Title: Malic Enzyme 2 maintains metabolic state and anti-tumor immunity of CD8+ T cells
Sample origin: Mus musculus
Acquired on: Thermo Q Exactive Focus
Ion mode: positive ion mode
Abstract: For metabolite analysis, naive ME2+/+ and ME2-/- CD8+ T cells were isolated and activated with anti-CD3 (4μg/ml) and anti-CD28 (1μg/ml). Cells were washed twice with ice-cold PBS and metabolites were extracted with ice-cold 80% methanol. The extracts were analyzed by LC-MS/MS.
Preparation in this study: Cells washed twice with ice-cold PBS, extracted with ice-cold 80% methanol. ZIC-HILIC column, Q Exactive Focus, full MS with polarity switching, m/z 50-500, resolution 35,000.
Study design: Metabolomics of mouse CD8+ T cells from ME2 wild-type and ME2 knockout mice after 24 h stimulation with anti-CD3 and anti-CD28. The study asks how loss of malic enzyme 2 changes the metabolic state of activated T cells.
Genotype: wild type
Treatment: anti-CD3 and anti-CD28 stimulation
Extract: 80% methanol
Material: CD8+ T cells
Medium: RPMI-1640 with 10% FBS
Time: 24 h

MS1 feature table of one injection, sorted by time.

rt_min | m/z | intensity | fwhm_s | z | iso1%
7.89 | 285.290 | 1.3e5 | 15 | - | -
7.89 | 526.293 | 1.2e5 | 5 | - | -
7.89 | 390.055 | 1.2e5 | 23 | - | -
7.90 | 548.371 | 2.0e6 | 5 | 1 | 38
7.90 | 438.298 | 1.2e6 | 5 | 1 | 24
7.90 | 329.316 | 1.1e6 | 5 | 1 | 21
7.90 | 658.067 | 6.6e5 | 231 | - | -
7.90 | 713.566 | 4.2e5 | 184 | - | -
7.90 | 536.371 | 3.8e5 | 5 | - | -
7.90 | 268.263 | 3.6e5 | 5 | - | -
7.90 | 538.423 | 2.7e5 | 4 | - | -
7.90 | 875.575 | 2.5e5 | 157 | - | -
7.90 | 345.003 | 1.7e5 | 221 | - | -
7.90 | 722.534 | 1.3e5 | 30 | - | -
7.90 | 725.529 | 1.2e5 | 25 | - | -
7.90 | 200.237 | 1.2e5 | 7 | - | -
7.92 | 510.392 | 1.6e6 | 5 | 1 | 29
7.92 | 660.064 | 7.6e5 | 202 | 1 | 10
7.92 | 79.230 | 7.4e5 | 47 | - | -
7.92 | 79.008 | 5.9e5 | 227 | - | -
7.92 | 503.051 | 4.9e5 | 182 | - | -
7.92 | 184.073 | 4.0e5 | 6 | - | -
7.92 | 310.550 | 2.7e5 | 85 | - | -
7.92 | 183.996 | 2.6e5 | 280 | - | -
7.92 | 556.535 | 2.5e5 | 136 | - | -
7.92 | 877.547 | 2.1e5 | 21 | - | -
7.92 | 402.358 | 1.8e5 | 4 | - | -
7.92 | 719.538 | 1.3e5 | 34 | - | -
7.92 | 724.014 | 1.3e5 | 55 | - | -
7.92 | 472.555 | 1.2e5 | 35 | - | -
7.92 | 452.313 | 1.1e5 | 4 | - | -
7.93 | 508.376 | 2.2e6 | 5 | 1 | 27
7.93 | 446.054 | 1.8e6 | 208 | - | -
7.93 | 518.322 | 1.6e6 | 5 | 1 | 26
7.93 | 707.076 | 1.4e6 | 216 | - | -
7.93 | 508.340 | 5.9e5 | 5 | 1 | 32
7.93 | 716.543 | 3.1e5 | 204 | - | -
7.93 | 78.786 | 2.9e5 | 220 | - | -
7.93 | 504.307 | 2.8e5 | 5 | - | -
7.93 | 478.330 | 2.7e5 | 4 | - | -
7.93 | 230.248 | 2.6e5 | 5 | - | -
7.93 | 341.305 | 2.6e5 | 6 | - | -
7.93 | 538.162 | 1.8e5 | 35 | - | -
7.93 | 388.254 | 1.3e5 | 24 | - | -
7.93 | 343.295 | 1.3e5 | 5 | - | -
7.93 | 79.895 | 1.3e5 | 210 | - | -
7.93 | 341.008 | 1.2e5 | 48 | - | -
7.93 | 473.554 | 1.2e5 | 29 | - | -
7.93 | 344.228 | 1.1e5 | 26 | - | -
7.95 | 480.308 | 6.2e5 | 5 | 1 | 26
7.95 | 283.050 | 5.7e5 | 208 | - | -
7.95 | 281.095 | 4.2e5 | 6 | - | -
7.95 | 116.071 | 3.1e5 | 61 | - | -
7.95 | 554.538 | 2.7e5 | 67 | - | -
7.95 | 713.547 | 2.2e5 | 25 | - | -
7.95 | 714.029 | 2.2e5 | 86 | - | -
7.95 | 389.056 | 1.9e5 | 24 | - | -
7.95 | 506.360 | 1.8e5 | 7 | - | -
7.95 | 505.048 | 1.5e5 | 170 | - | -
7.95 | 313.274 | 1.4e5 | 5 | - | -
7.95 | 452.045 | 1.2e5 | 48 | - | -
7.96 | 454.293 | 2.0e6 | 5 | 1 | 24
7.96 | 499.057 | 1.1e6 | 215 | - | -
7.96 | 448.051 | 1.0e6 | 213 | - | -
7.96 | 240.232 | 2.7e5 | 8 | - | -
7.96 | 181.999 | 2.6e5 | 282 | - | -
7.96 | 468.345 | 2.5e5 | 5 | - | -
7.96 | 343.006 | 2.0e5 | 181 | - | -
7.96 | 732.000 | 1.9e5 | 57 | - | -
7.96 | 150.112 | 1.5e5 | 30 | - | -
7.98 | 468.308 | 1.9e6 | 5 | 1 | 25
7.98 | 301.285 | 8.7e5 | 6 | 1 | 16
7.98 | 440.313 | 2.8e5 | 5 | - | -
7.98 | 723.052 | 2.3e5 | 172 | - | -
7.98 | 340.528 | 1.3e5 | 39 | - | -
7.99 | 158.096 | 1.6e5 | 422 | - | -
7.99 | 476.307 | 1.2e5 | 16 | - | -
8.01 | 454.329 | 2.2e5 | 5 | - | -
8.01 | 432.280 | 1.6e5 | 15 | - | -
8.02 | 720.020 | 4.3e5 | 158 | - | -
8.02 | 290.002 | 1.2e5 | 203 | - | -
8.05 | 414.300 | 1.5e5 | 9 | - | -
8.08 | 102.034 | 1.4e5 | 43 | - | -
8.10 | 722.017 | 2.8e5 | 164 | - | -
8.10 | 570.283 | 1.2e5 | 5 | - | -
8.11 | 876.548 | 2.0e5 | 28 | - | -
8.11 | 733.997 | 1.7e5 | 212 | - | -
8.11 | 524.298 | 1.4e5 | 5 | - | -
8.11 | 261.069 | 1.2e5 | 7 | - | -
8.13 | 526.314 | 5.9e5 | 5 | 1 | 23
8.13 | 86.060 | 4.5e5 | 56 | - | -
8.13 | 124.087 | 2.1e5 | 22 | - | -
8.14 | 87.092 | 5.8e5 | 42 | - | -
8.14 | 367.029 | 1.1e5 | 11 | - | -
8.16 | 202.180 | 1.7e6 | 7 | 1 | 11
8.16 | 621.303 | 1.4e5 | 5 | - | -
8.16 | 123.964 | 1.2e5 | 87 | - | -
8.16 | 269.062 | 1.2e5 | 28 | - | -
8.17 | 718.023 | 5.0e5 | 124 | - | -
8.17 | 361.274 | 2.7e5 | 5 | - | -
